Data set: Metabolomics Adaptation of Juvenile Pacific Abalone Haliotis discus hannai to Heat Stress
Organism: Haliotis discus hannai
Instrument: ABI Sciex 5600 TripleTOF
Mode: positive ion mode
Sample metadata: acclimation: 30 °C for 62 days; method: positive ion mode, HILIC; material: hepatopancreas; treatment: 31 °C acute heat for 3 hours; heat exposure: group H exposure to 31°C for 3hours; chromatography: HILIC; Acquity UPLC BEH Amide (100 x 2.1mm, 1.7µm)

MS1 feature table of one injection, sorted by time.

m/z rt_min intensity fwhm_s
239.087 0.17 2.1e3 17
452.392 0.26 2.5e3 22
310.200 0.29 1.8e3 9
124.086 0.30 4.3e3 2
214.142 0.33 3.8e3 23
310.199 0.33 1.8e3 2
258.180 0.36 1.2e4 23
694.133 0.36 3.9e3 3
250.986 0.37 5.8e3 5
319.316 0.41 4.3e3 3
281.079 0.41 3.2e3 6
195.143 0.41 2.6e3 6
364.377 0.41 2.4e3 3
129.088 0.41 2.3e3 6
101.091 0.41 1.8e3 6
239.174 0.41 1.7e3 6
100.948 0.42 1.2e4 6
217.130 0.42 8.1e3 6
336.343 0.42 4.4e3 3
408.406 0.42 3.6e3 4
394.389 0.42 2.6e3 6
107.098 0.42 2.4e3 6
74.070 0.43 1.5e4 6
170.172 0.43 5.1e3 6
380.373 0.43 5.1e3 3
229.179 0.43 4.3e3 6
199.173 0.43 4.0e3 6
251.211 0.43 3.9e3 6
363.344 0.43 3.9e3 4
118.099 0.43 3.7e3 6
441.384 0.43 3.0e3 6
124.101 0.43 3.0e3 6
285.282 0.43 2.7e3 6
122.110 0.43 2.6e3 6
163.151 0.43 2.4e3 6
314.275 0.43 2.3e3 7
310.242 0.43 2.0e3 6
111.057 0.44 1.4e4 6
583.307 0.44 9.0e3 2
88.087 0.44 6.5e3 6
